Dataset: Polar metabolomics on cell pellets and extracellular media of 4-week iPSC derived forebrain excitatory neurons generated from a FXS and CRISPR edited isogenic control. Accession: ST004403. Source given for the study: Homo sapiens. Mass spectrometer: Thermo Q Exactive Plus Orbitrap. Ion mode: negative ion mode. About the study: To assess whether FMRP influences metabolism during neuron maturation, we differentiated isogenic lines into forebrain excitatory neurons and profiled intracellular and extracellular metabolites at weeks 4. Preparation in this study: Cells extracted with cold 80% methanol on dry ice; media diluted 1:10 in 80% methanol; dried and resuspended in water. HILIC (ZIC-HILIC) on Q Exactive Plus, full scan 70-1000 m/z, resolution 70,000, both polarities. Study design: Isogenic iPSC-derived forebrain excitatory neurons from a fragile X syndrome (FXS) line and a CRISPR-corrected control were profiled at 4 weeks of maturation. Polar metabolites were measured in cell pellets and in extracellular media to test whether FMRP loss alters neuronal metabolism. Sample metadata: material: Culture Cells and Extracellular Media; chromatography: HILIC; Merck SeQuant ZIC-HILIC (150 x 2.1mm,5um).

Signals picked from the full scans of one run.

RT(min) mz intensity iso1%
7.53 262.095 7.6e4 -
7.56 76.987 4.0e5 -
7.56 104.024 4.0e5 -
7.56 176.046 4.0e5 -
7.56 170.046 3.5e5 -
7.56 115.014 3.1e5 -
7.56 94.040 2.8e5 -
7.56 252.100 2.7e5 -
7.56 109.003 2.3e5 -
7.56 174.041 2.2e5 -
7.56 84.019 2.1e5 -
7.56 164.057 2.0e5 -
7.56 135.038 1.9e5 -
7.56 206.068 1.8e5 -
7.56 170.072 1.8e5 -
7.56 151.070 1.8e5 -
7.56 188.082 1.8e5 -
7.56 215.057 1.7e5 -
7.56 124.014 1.7e5 -
7.56 139.014 1.6e5 -
7.56 163.050 1.6e5 -
7.56 195.067 1.5e5 -
7.56 129.045 1.5e5 -
7.56 186.042 1.4e5 -
7.56 201.041 1.4e5 -
7.56 216.052 1.4e5 -
7.56 165.066 1.4e5 -
7.56 156.041 1.4e5 -
7.56 160.087 1.3e5 -
7.56 235.074 1.3e5 -
7.56 99.055 1.3e5 -
7.56 129.030 1.3e5 -
7.56 209.068 1.2e5 -
7.56 223.083 1.2e5 -
7.56 145.059 1.2e5 -
7.56 235.083 1.2e5 -
7.56 153.041 1.1e5 -
7.56 217.109 1.1e5 -
7.56 196.072 1.1e5 -
7.56 147.075 1.0e5 -
7.56 174.086 9.9e4 -
7.56 140.034 9.4e4 -
7.56 287.127 9.1e4 -
7.56 110.071 8.9e4 -
7.56 101.034 8.5e4 -
7.56 275.090 8.3e4 -
7.56 323.138 7.6e4 -
7.56 242.116 7.6e4 -
7.56 255.822 1.5e5 -
7.56 257.819 1.4e5 -
7.58 212.075 1.3e5 -
7.58 345.080 8.7e4 -
7.61 117.020 5.8e5 -
7.61 121.028 4.4e5 -
7.61 157.086 1.8e5 -
7.61 208.062 1.5e5 -
7.61 293.010 1.3e5 -
7.61 74.992 9.9e4 -
7.61 100.984 9.6e4 -
7.61 295.007 8.7e4 -
7.63 80.964 6.6e5 -
7.63 189.041 2.5e5 -
7.63 217.084 1.9e5 -
7.63 179.093 1.6e5 -
7.63 131.060 1.5e5 -
7.63 127.014 1.1e5 -
7.63 174.030 9.7e4 -
7.63 256.103 7.7e4 -
7.65 200.053 5.3e5 -
7.65 176.009 4.9e5 -
7.65 369.121 2.6e5 13
7.65 178.006 1.5e5 -
7.65 165.066 1.4e5 -
7.65 185.154 1.4e5 -
7.65 281.061 8.5e4 -
7.68 300.130 2.9e5 6
7.68 158.043 1.9e5 -
7.68 303.055 1.2e5 -
7.70 329.139 1.6e5 -
7.70 129.018 1.5e5 -
7.70 123.044 1.1e5 -
7.70 379.139 1.0e5 -
7.70 238.094 8.1e4 -
7.70 422.114 1.9e5 13
7.72 281.073 4.4e5 17
7.72 275.066 3.5e5 -
7.72 325.185 3.1e5 22
7.72 212.053 3.0e5 -
7.72 242.052 1.9e5 -
7.72 519.178 1.9e5 28
7.72 394.115 1.8e5 -
7.72 412.088 1.2e5 15
7.72 158.030 9.2e4 -
7.73 400.132 6.0e5 12
7.73 378.137 3.7e5 -
7.73 541.174 1.1e5 -
7.75 305.104 4.2e5 -
7.75 292.017 3.9e5 -
7.75 117.020 3.6e5 -
7.75 193.065 2.8e5 -
7.75 265.148 1.8e5 -
7.75 122.063 1.6e5 -
7.75 245.095 1.6e5 -
7.75 460.168 1.5e5 -
7.75 340.071 1.3e5 -
7.75 247.095 1.3e5 -
7.77 298.132 1.2e5 -
7.77 186.042 1.2e5 -
7.77 201.041 8.6e4 -
7.77 238.128 8.1e4 -
7.77 222.024 7.7e4 -
7.77 376.092 7.7e4 -
7.80 115.075 5.8e5 -
7.80 93.044 4.9e5 -
7.80 119.047 2.7e5 -
7.80 271.091 2.2e5 -
7.80 75.027 1.0e5 -
7.80 140.033 1.0e5 -
7.80 296.099 9.6e4 -
7.80 228.205 8.2e4 -
7.80 436.143 1.0e5 -
7.82 165.040 7.2e5 -
7.82 290.089 1.0e5 -
7.82 307.104 2.2e5 -
7.84 317.085 2.7e5 -
7.84 212.075 1.1e5 -
7.84 140.071 9.5e4 -
7.84 138.019 9.0e4 -
7.84 472.155 8.0e4 -
7.84 329.040 7.8e4 -
7.87 154.054 3.7e5 -
7.87 127.014 1.8e5 -
7.87 214.109 1.7e5 -
7.87 309.132 1.4e5 -
7.87 235.083 1.3e5 -
7.87 239.040 1.0e5 -
7.89 76.987 5.8e5 -
7.89 115.014 5.5e5 -
7.89 239.105 4.3e5 7
7.89 104.024 4.2e5 -
7.89 73.016 3.9e5 -
7.89 79.029 3.8e5 -
7.89 123.030 3.6e5 -
7.89 232.084 3.6e5 -
7.89 84.019 3.4e5 -
7.89 115.050 3.2e5 -
7.89 116.034 2.9e5 -
7.89 131.043 2.7e5 -
7.89 141.066 2.6e5 -
7.89 122.054 2.4e5 -
7.89 96.044 2.3e5 -
7.89 227.069 2.2e5 -
7.89 119.035 2.2e5 -
7.89 126.019 2.2e5 -
7.89 139.014 2.1e5 -
7.89 92.013 2.0e5 -
7.89 139.062 1.9e5 -
7.89 123.067 1.9e5 -
7.89 134.054 1.8e5 -
7.89 221.068 1.8e5 -
7.89 173.065 1.7e5 -
7.89 199.098 1.7e5 -
7.89 163.070 1.7e5 -
7.89 188.065 1.7e5 -
7.89 84.044 1.6e5 -
7.89 270.111 1.6e5 -
7.89 196.072 1.5e5 -
7.89 93.027 1.5e5 -
7.89 283.095 1.4e5 -
7.89 286.106 1.3e5 -
7.89 256.096 1.3e5 -
7.89 245.079 1.3e5 -
7.89 233.068 1.2e5 -
7.89 298.108 1.0e5 -
7.89 274.095 9.9e4 -
7.89 264.101 1.9e5 -
7.91 160.081 6.0e5 -
7.91 95.060 3.1e5 -
7.91 170.996 1.8e5 -
7.91 328.028 1.3e5 -
7.91 221.154 1.1e5 -
7.91 347.088 7.9e4 -
7.92 366.049 2.1e5 -
7.94 155.058 7.0e5 -
7.94 134.046 5.7e5 -
7.94 88.039 3.2e5 -
7.94 353.096 2.5e5 -
7.94 280.096 1.3e5 -
7.94 321.122 1.0e5 -
7.94 365.150 9.9e4 -
7.94 312.122 9.1e4 -
7.94 228.990 9.1e4 -
7.94 243.064 8.0e4 -
7.96 230.105 5.3e5 -
7.96 255.100 5.1e5 -
7.96 243.100 5.0e5 -
7.96 229.084 4.7e5 -
7.96 182.047 4.7e5 -
7.96 226.073 4.5e5 -
7.96 241.084 4.5e5 -
